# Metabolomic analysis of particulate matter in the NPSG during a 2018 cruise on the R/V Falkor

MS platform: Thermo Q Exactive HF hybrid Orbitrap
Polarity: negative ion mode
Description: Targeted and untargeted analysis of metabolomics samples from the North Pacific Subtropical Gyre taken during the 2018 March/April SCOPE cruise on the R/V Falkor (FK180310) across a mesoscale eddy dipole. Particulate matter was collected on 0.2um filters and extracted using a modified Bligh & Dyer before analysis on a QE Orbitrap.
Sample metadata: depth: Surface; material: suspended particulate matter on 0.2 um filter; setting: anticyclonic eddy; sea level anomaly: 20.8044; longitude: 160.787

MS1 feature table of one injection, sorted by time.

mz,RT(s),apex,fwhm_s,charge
277.130,1131,1.3e5,6,-
120.019,1131,1.2e5,13,-
155.999,1131,9.6e4,9,-
174.078,1131,8.9e4,5,-
134.981,1132,5.7e5,182,-
123.055,1132,5.6e5,13,-
113.035,1132,2.5e5,11,-
146.071,1132,2.1e5,13,-
138.030,1132,1.8e5,28,-
98.035,1132,1.7e5,6,-
140.046,1132,1.6e5,28,-
193.073,1132,1.6e5,22,-
216.089,1132,1.5e5,11,-
134.071,1132,1.4e5,6,-
228.089,1132,1.3e5,5,-
160.062,1132,1.2e5,5,-
165.077,1132,1.1e5,23,-
112.039,1132,1.0e5,16,-
146.054,1132,9.6e4,8,-
225.089,1132,9.1e4,10,-
159.030,1132,8.7e4,5,-
89.013,1133,1.3e5,8,-
143.070,1133,1.1e5,22,-
92.024,1134,8.0e5,10,-
110.035,1134,4.4e5,9,-
93.008,1134,3.4e5,14,-
97.040,1134,2.7e5,9,-
187.062,1134,2.7e5,12,-
177.077,1134,2.5e5,6,-
172.062,1134,2.2e5,20,-
144.056,1134,2.0e5,12,-
67.029,1134,2.0e5,8,-
76.003,1134,1.6e5,12,-
190.073,1134,1.6e5,6,-
174.067,1134,1.3e5,8,-
96.056,1134,1.3e5,33,-
110.024,1134,1.2e5,9,-
101.023,1134,1.2e5,17,-
108.038,1134,1.1e5,20,-
204.089,1134,1.1e5,6,-
158.046,1134,9.7e4,9,-
162.066,1134,3.2e5,15,-
166.061,1134,1.9e5,31,-
185.082,1134,1.6e5,6,-
94.004,1134,1.3e5,7,-
107.037,1134,1.2e5,11,-
100.984,1136,6.8e5,39,-
114.019,1136,2.2e5,27,-
186.933,1136,8.9e4,9,-
61.027,1137,2.8e5,37,-
123.019,1137,1.4e5,34,-
155.999,1137,1.2e5,10,-
214.933,1138,1.3e5,30,-
76.987,1139,1.3e5,10,-
84.019,1140,1.3e5,14,-
128.034,1140,1.2e5,18,-
60.870,1141,5.6e5,19,-
277.130,1141,1.0e5,7,-
215.092,1142,1.1e5,18,-
94.913,1143,2.1e5,42,-
116.933,1143,1.3e5,36,-
104.024,1143,1.2e5,13,-
122.035,1144,4.7e5,8,-
184.937,1144,2.4e5,15,-
109.941,1144,1.7e5,26,-
134.071,1144,1.3e5,17,-
188.954,1144,1.2e5,48,-
137.940,1145,3.1e5,22,-
129.091,1147,1.4e5,45,-
89.023,1147,1.3e5,33,-
172.976,1148,4.1e5,29,-
178.062,1148,1.6e5,32,-
92.959,1148,1.2e5,4,-
191.057,1148,1.1e5,10,-
116.927,1148,1.0e5,6,-
213.073,1149,1.1e5,5,-
101.023,1149,1.1e5,13,-
204.089,1149,8.9e4,7,-
198.956,1150,1.9e5,19,-
61.998,1150,1.8e5,12,-
98.035,1151,1.3e5,5,-
151.062,1151,9.0e4,7,-
122.035,1152,7.6e5,8,-
175.062,1152,4.4e5,16,-
116.024,1152,1.9e5,16,-
150.030,1152,1.7e5,34,-
67.029,1152,1.6e5,8,-
198.078,1152,1.6e5,8,-
201.077,1152,1.5e5,33,-
227.319,1152,1.4e5,16,-
94.029,1152,1.4e5,20,-
108.056,1152,1.3e5,5,-
203.093,1152,1.2e5,10,-
110.024,1152,1.1e5,6,-
188.057,1152,9.9e4,14,-
84.019,1152,8.9e4,6,-
219.087,1152,8.5e4,8,-
174.974,1154,1.3e5,47,-
240.946,1154,1.2e5,14,-
193.073,1154,1.2e5,6,-
133.059,1154,1.1e5,46,-
185.082,1154,1.0e5,16,-
135.055,1155,1.6e5,17,-
190.073,1155,1.5e5,12,-
165.077,1155,1.5e5,6,-
173.082,1155,1.3e5,21,-
100.039,1155,1.3e5,43,-
179.057,1155,1.2e5,5,-
60.974,1156,1.9e5,30,-
238.949,1157,3.4e5,21,-
117.018,1157,1.2e5,6,-
280.906,1158,1.6e5,16,-
370.892,1158,1.4e5,9,-
158.975,1158,1.0e5,13,-
158.934,1159,1.2e5,7,-
206.937,1160,3.6e5,28,-
114.985,1160,2.8e5,18,-
504.834,1160,1.2e5,9,-
325.892,1162,2.3e5,19,-
346.389,1162,1.5e5,13,-
127.039,1162,1.4e5,24,-
249.970,1162,1.2e5,49,-
537.821,1162,1.1e5,6,-
61.115,1163,6.6e5,36,-
60.870,1163,6.5e5,12,-
304.921,1163,1.8e5,18,-
277.130,1163,1.4e5,16,-
240.424,1163,1.2e5,6,-
90.009,1164,3.6e5,15,-
158.046,1164,1.3e5,8,-
399.869,1164,1.0e5,10,-
328.879,1165,7.7e5,50,-
182.962,1165,1.2e5,4,-
74.961,1165,3.3e5,20,-
353.877,1165,2.0e5,6,-
549.819,1165,1.5e5,6,-
368.871,1165,9.3e4,6,-
220.950,1166,2.4e5,33,-
182.922,1166,2.0e5,12,-
76.958,1166,1.6e5,13,-
380.871,1166,1.4e5,13,-
313.903,1167,3.8e5,38,-
419.868,1168,4.0e5,51,-
365.884,1168,3.4e5,7,-
259.920,1168,2.5e5,20,2
284.906,1168,2.5e5,18,-
208.953,1168,2.4e5,23,-
213.073,1168,9.2e4,8,-
220.918,1169,1.8e5,18,-
107.024,1170,6.3e5,16,-
61.017,1170,5.3e5,9,-
60.870,1170,5.2e5,5,-
175.062,1170,4.9e5,8,-
99.019,1170,3.4e5,12,-
484.836,1170,3.1e5,21,-
97.040,1170,2.9e5,13,-
288.887,1170,2.2e5,31,-
73.028,1170,2.1e5,23,-
202.073,1170,2.0e5,21,-
406.858,1170,1.5e5,13,-
78.918,1170,1.2e5,7,-
304.404,1171,6.5e5,40,-
180.925,1171,5.3e5,44,-
345.888,1171,2.8e5,22,-
504.834,1171,2.6e5,5,-
287.923,1171,2.5e5,51,-
101.034,1171,1.4e5,13,-
284.408,1172,3.5e5,53,-
398.870,1172,3.0e5,23,-
606.781,1172,1.6e5,12,-
569.815,1172,1.5e5,5,-
60.947,1173,2.7e5,86,-
61.009,1173,2.1e5,75,-
99.044,1173,1.2e5,5,-
353.896,1174,3.5e5,69,-
227.322,1174,3.2e5,39,-
75.008,1174,2.7e5,37,-
564.823,1174,1.6e5,14,-
292.906,1174,3.1e5,22,-
93.008,1174,2.9e5,15,-
152.046,1174,2.4e5,14,-
610.798,1174,1.6e5,7,-
184.062,1174,1.6e5,12,-
96.008,1174,1.5e5,7,-
286.891,1175,3.9e5,39,-
288.920,1175,2.6e5,43,-
238.913,1175,2.1e5,16,-
683.441,1175,2.0e5,6,-
537.821,1175,1.8e5,19,-
246.898,1176,4.5e5,46,-
500.816,1177,2.9e5,29,-
392.855,1177,2.8e5,41,-
87.044,1177,1.6e5,14,-
66.009,1178,4.6e5,8,-
590.802,1178,4.4e5,19,-
108.019,1178,3.5e5,19,-
780.744,1178,3.4e5,8,-
124.982,1178,2.6e5,18,-
140.933,1178,2.1e5,27,-
164.046,1178,1.9e5,8,-
178.062,1178,1.4e5,8,-
458.859,1179,6.6e5,55,-
196.935,1179,3.1e5,19,-
160.051,1179,2.8e5,18,-
65.997,1179,2.7e5,9,-
146.035,1179,2.3e5,4,-
177.077,1179,2.3e5,19,-
146.071,1179,2.1e5,14,-
177.946,1179,2.0e5,7,-
204.970,1179,1.9e5,23,-
172.062,1179,1.8e5,14,-
201.077,1179,1.7e5,4,-
100.039,1179,1.3e5,8,-
171.067,1180,5.0e5,4,-
376.881,1180,5.0e5,21,-
239.929,1180,4.5e5,22,-
549.818,1180,4.4e5,10,-
137.035,1180,2.8e5,7,-
116.024,1180,2.3e5,8,-
69.008,1180,1.8e5,4,-
273.925,1180,1.4e5,7,-
368.872,1180,1.4e5,9,-
357.386,1181,7.7e5,73,-
354.892,1181,3.4e5,46,-
675.281,1181,2.9e5,8,-
61.017,1182,5.9e5,5,-
525.832,1182,2.3e5,41,-
390.871,1183,6.1e5,20,-
337.888,1183,5.2e5,40,-
557.817,1183,2.1e5,17,-
258.909,1183,2.0e5,25,-
580.813,1183,1.9e5,12,-
527.833,1183,1.9e5,8,-
564.823,1183,1.7e5,6,-
381.880,1183,1.7e5,4,-
199.170,1183,1.4e5,13,-
60.957,1183,3.0e5,71,-
394.851,1184,6.1e5,45,-
842.723,1184,2.5e5,29,-
208.953,1184,1.8e5,5,-
377.382,1184,1.5e5,8,-
99.044,1185,1.5e5,16,-
137.940,1186,1.2e5,4,-
622.796,1187,2.9e5,31,-
866.714,1188,2.8e5,9,-
138.066,1189,3.6e5,13,-
97.039,1189,3.5e5,17,-
251.919,1189,3.1e5,10,-
166.061,1189,2.7e5,14,-
177.077,1189,2.4e5,11,-
187.062,1189,1.9e5,4,-
463.351,1190,6.1e5,83,-
270.917,1190,2.2e5,31,-
157.122,1190,2.0e5,12,-
237.932,1190,1.7e5,16,-
761.750,1190,1.6e5,9,-
545.814,1191,1.6e5,11,-
825.227,1191,1.5e5,4,-
60.974,1191,1.8e5,38,-
238.913,1191,1.7e5,9,-
60.870,1192,6.7e5,14,-
185.971,1192,1.9e5,26,-
622.296,1193,3.5e5,22,-
82.974,1193,3.0e5,32,-
524.320,1193,2.7e5,29,-
177.946,1193,2.7e5,16,-
61.036,1193,2.3e5,16,-
630.795,1193,2.2e5,30,-
288.887,1194,2.2e5,5,-
102.989,1194,2.1e5,25,-
557.306,1194,1.7e5,9,-
227.323,1195,3.0e5,28,-
821.719,1195,2.7e5,7,-
114.018,1195,2.5e5,11,-
123.019,1195,2.4e5,12,-
540.805,1195,2.2e5,25,-
728.262,1195,2.2e5,12,-
96.008,1195,2.1e5,7,-
313.918,1195,1.9e5,32,-
122.035,1196,7.6e5,8,-
82.029,1196,7.4e5,5,-
118.040,1196,7.3e5,12,-
131.035,1196,6.7e5,7,-
95.024,1196,6.3e5,5,-
130.040,1196,6.0e5,7,-
133.051,1196,5.4e5,8,-
434.843,1196,5.3e5,61,-
107.043,1196,5.2e5,5,-
107.024,1196,5.1e5,7,-
157.051,1196,5.0e5,4,-
108.019,1196,4.9e5,4,-
149.046,1196,4.8e5,4,-
90.008,1196,4.6e5,8,-
175.062,1196,4.4e5,20,-
187.062,1196,3.9e5,8,-
82.040,1196,3.9e5,6,-
75.008,1196,2.7e5,12,-
93.033,1196,2.7e5,22,-
531.806,1196,2.7e5,9,-
152.046,1196,2.3e5,4,-
146.071,1196,2.1e5,9,-
146.035,1196,2.0e5,11,-
201.077,1196,1.6e5,10,-
93.008,1197,4.2e5,8,-
251.421,1197,3.9e5,26,-
119.024,1197,3.5e5,5,-
137.035,1197,3.4e5,10,-
732.094,1197,3.0e5,12,-
147.067,1197,2.8e5,18,-
161.046,1197,2.6e5,10,-
172.062,1197,2.4e5,5,-
716.756,1197,2.4e5,4,-
160.051,1197,2.3e5,5,-
418.356,1197,2.3e5,21,-
663.273,1197,2.2e5,11,-
173.046,1197,2.2e5,10,-
94.029,1197,2.0e5,10,-
96.056,1197,1.7e5,10,-
794.730,1197,1.7e5,7,-
311.891,1198,7.4e5,61,-
61.115,1199,6.8e5,33,-
60.870,1199,6.4e5,8,-
504.833,1199,1.9e5,8,-
757.744,1199,1.4e5,11,-
443.354,1199,4.6e5,64,-
617.776,1199,2.9e5,8,-
593.808,1199,2.3e5,11,-
504.324,1199,2.3e5,8,-
462.868,1199,1.9e5,10,-
712.750,1199,1.8e5,5,-
182.931,1200,7.4e5,41,-
629.782,1200,6.5e5,12,-
357.884,1200,6.4e5,39,-
405.846,1200,3.0e5,12,-
180.932,1200,2.0e5,19,-
245.909,1200,1.8e5,18,-
113.034,1200,1.7e5,8,-
644.745,1201,2.7e5,8,-
458.831,1202,5.5e5,10,-
304.902,1202,4.7e5,19,-
284.898,1202,3.9e5,37,-
363.860,1202,3.8e5,44,-
610.792,1202,3.2e5,19,-
206.911,1202,3.1e5,40,-
800.729,1202,3.1e5,12,-
432.816,1202,3.0e5,27,-
451.342,1202,2.6e5,15,-
704.763,1203,3.3e5,19,-
708.267,1203,2.5e5,7,-
716.789,1203,2.4e5,5,-
198.078,1203,2.2e5,12,-
425.842,1203,2.1e5,7,-
173.046,1203,2.0e5,6,-
598.796,1203,1.7e5,10,-
310.935,1203,1.5e5,6,-
352.868,1204,3.7e5,32,-
469.824,1204,2.9e5,11,-
114.935,1204,2.6e5,49,-
792.742,1204,2.6e5,7,-
246.904,1205,5.3e5,35,-
788.733,1205,3.3e5,31,-
383.857,1205,2.9e5,38,-
472.809,1205,2.8e5,11,-
754.732,1205,2.6e5,17,-
95.985,1205,2.4e5,29,-
728.262,1205,2.3e5,8,-
99.019,1205,2.3e5,5,-
578.773,1205,2.0e5,20,-
376.907,1205,1.9e5,11,-
101.060,1205,1.6e5,6,-
500.825,1206,7.7e5,34,-
302.891,1206,5.9e5,38,-
694.266,1206,4.1e5,20,-
185.975,1206,2.8e5,40,-
810.729,1206,2.8e5,13,-
646.792,1206,2.3e5,7,-
511.810,1206,2.2e5,21,-
462.339,1206,2.1e5,15,-
283.264,1206,2.1e5,10,-
577.302,1206,1.4e5,9,-
471.836,1207,2.0e5,11,-
116.958,1207,8.0e5,57,-
190.943,1207,6.4e5,106,-
288.896,1207,4.2e5,44,-
72.968,1207,3.0e5,36,-
761.249,1207,2.9e5,13,-
524.805,1207,2.7e5,10,-
366.844,1207,2.7e5,32,-
577.801,1207,2.6e5,18,-
595.785,1207,2.6e5,10,-
842.715,1207,2.2e5,8,-
142.962,1207,2.1e5,11,-
60.967,1208,6.1e5,5,-
648.768,1208,3.2e5,21,-
207.953,1208,2.0e5,10,-
315.902,1209,3.4e5,4,-
568.303,1209,3.3e5,13,-
351.874,1209,2.6e5,31,-
251.919,1209,2.5e5,17,-
398.359,1209,1.4e5,11,-
